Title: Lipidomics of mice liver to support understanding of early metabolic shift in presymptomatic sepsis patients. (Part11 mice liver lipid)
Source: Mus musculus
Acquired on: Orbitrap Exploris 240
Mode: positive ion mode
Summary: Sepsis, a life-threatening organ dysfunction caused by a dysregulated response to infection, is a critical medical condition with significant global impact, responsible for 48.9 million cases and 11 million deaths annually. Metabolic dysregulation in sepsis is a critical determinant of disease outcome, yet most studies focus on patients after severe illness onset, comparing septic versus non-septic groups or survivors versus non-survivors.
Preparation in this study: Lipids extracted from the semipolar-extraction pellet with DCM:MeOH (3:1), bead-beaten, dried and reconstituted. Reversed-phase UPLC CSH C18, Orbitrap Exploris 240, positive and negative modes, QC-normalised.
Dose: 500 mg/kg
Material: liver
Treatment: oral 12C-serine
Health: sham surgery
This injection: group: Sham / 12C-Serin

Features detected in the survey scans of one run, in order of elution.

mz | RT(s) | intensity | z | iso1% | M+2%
359.029 | 852 | 1.1e6 | - | - | -
744.593 | 852 | 1.0e6 | - | - | -
750.555 | 852 | 8.9e5 | - | - | -
355.070 | 852 | 8.1e5 | - | - | -
745.596 | 852 | 7.9e5 | - | - | -
1296.622 | 852 | 7.4e5 | - | - | -
1141.739 | 852 | 6.0e5 | - | - | -
765.522 | 852 | 5.9e5 | - | - | -
616.603 | 852 | 5.4e5 | - | - | -
707.704 | 852 | 5.4e5 | - | - | -
1263.324 | 852 | 5.2e5 | - | - | -
323.596 | 852 | 4.7e5 | - | - | -
285.010 | 852 | 4.6e5 | - | - | -
324.096 | 852 | 4.6e5 | - | - | -
323.847 | 852 | 4.5e5 | - | - | -
323.836 | 852 | 4.2e5 | - | - | -
1266.346 | 852 | 4.0e5 | 1 | 107 | -
476.307 | 852 | 3.9e5 | - | - | -
227.449 | 852 | 3.9e5 | - | - | -
1481.242 | 852 | 3.3e5 | - | - | -
699.256 | 852 | 3.2e5 | - | - | -
558.421 | 852 | 2.7e5 | - | - | -
239.149 | 852 | 2.6e5 | - | - | -
804.489 | 852 | 2.3e5 | - | - | -
1321.378 | 853 | 1.2e6 | - | - | -
1280.363 | 853 | 1.1e6 | 1 | 104 | 94
1259.325 | 853 | 1.1e6 | - | - | -
299.062 | 853 | 8.3e5 | - | - | -
657.598 | 853 | 7.4e5 | - | - | -
638.656 | 853 | 5.1e5 | - | - | -
324.346 | 853 | 4.2e5 | - | - | -
438.379 | 853 | 3.6e5 | - | - | -
724.534 | 853 | 3.1e5 | - | - | -
610.625 | 853 | 3.0e5 | - | - | -
426.343 | 853 | 2.9e5 | - | - | -
685.204 | 853 | 2.7e5 | - | - | -
744.453 | 853 | 2.6e5 | - | - | -
837.682 | 853 | 1.6e6 | 1 | 47 | -
565.567 | 853 | 4.4e5 | - | - | -
1356.322 | 853 | 3.4e5 | - | - | -
687.514 | 855 | 9.2e5 | 1 | 43 | -
269.226 | 855 | 4.3e5 | - | - | -
670.636 | 855 | 3.9e5 | - | - | -
1163.343 | 855 | 2.3e5 | - | - | -
656.620 | 855 | 1.4e6 | 1 | 44 | -
642.603 | 855 | 1.3e6 | 1 | 47 | -
597.545 | 855 | 4.2e5 | 1 | 53 | -
749.485 | 855 | 4.0e5 | - | - | -
313.274 | 855 | 4.0e5 | - | - | -
341.305 | 855 | 3.9e5 | - | - | -
755.501 | 855 | 3.6e5 | - | - | -
1233.042 | 855 | 3.3e5 | - | - | -
677.486 | 855 | 3.2e5 | - | - | -
704.515 | 855 | 2.4e5 | - | - | -
817.472 | 855 | 2.1e5 | - | - | -
750.407 | 856 | 3.9e5 | 1 | 53 | 76
1308.300 | 856 | 2.2e5 | 1 | 130 | -
1242.081 | 857 | 4.8e5 | 1 | 92 | -
894.695 | 857 | 2.8e5 | - | - | -
1098.319 | 857 | 2.4e5 | - | - | -
1333.219 | 857 | 2.2e5 | - | - | -
1284.278 | 857 | 2.1e5 | 1 | 100 | -
710.394 | 857 | 2.0e5 | - | - | -
640.588 | 857 | 2.1e6 | 1 | 40 | -
661.517 | 857 | 9.9e5 | 1 | 48 | -
1112.340 | 857 | 8.7e5 | 1 | 111 | -
1085.308 | 857 | 4.9e5 | 1 | 75 | 53
1099.324 | 857 | 3.2e5 | 1 | 93 | 100
950.801 | 857 | 3.1e5 | - | - | -
1039.268 | 857 | 3.0e5 | - | - | -
682.635 | 857 | 2.7e5 | - | - | -
658.510 | 857 | 2.0e5 | - | - | -
645.543 | 858 | 2.6e6 | 1 | 43 | 9
1142.383 | 858 | 2.0e6 | 1 | 100 | 100
666.603 | 858 | 1.9e6 | 1 | 50 | 23
1156.389 | 858 | 1.2e6 | 1 | 91 | 87
1155.382 | 858 | 6.3e5 | - | - | -
721.597 | 858 | 6.3e5 | 1 | 49 | -
688.537 | 858 | 5.4e5 | - | - | -
299.062 | 858 | 4.5e5 | - | - | -
1084.305 | 858 | 4.2e5 | - | - | -
1146.264 | 858 | 4.1e5 | 1 | 69 | -
355.070 | 858 | 3.9e5 | - | - | -
778.588 | 858 | 3.7e5 | - | - | -
1141.367 | 858 | 3.2e5 | - | - | -
716.639 | 858 | 3.1e5 | - | - | -
1158.289 | 858 | 2.5e5 | 1 | 107 | 109
701.526 | 858 | 2.4e5 | - | - | -
740.221 | 858 | 2.2e5 | 3 | 68 | -
285.010 | 858 | 2.2e5 | - | - | -
1178.301 | 858 | 2.1e5 | - | - | -
694.519 | 858 | 2.0e5 | - | - | -
671.559 | 859 | 2.3e6 | 1 | 40 | -
687.534 | 859 | 7.4e5 | - | - | -
694.634 | 859 | 3.5e5 | - | - | -
576.535 | 859 | 2.8e5 | - | - | -
690.603 | 859 | 2.7e5 | - | - | -
1072.303 | 859 | 2.4e5 | - | - | -
745.554 | 859 | 2.0e5 | - | - | -
1186.358 | 859 | 8.8e5 | 1 | 112 | -
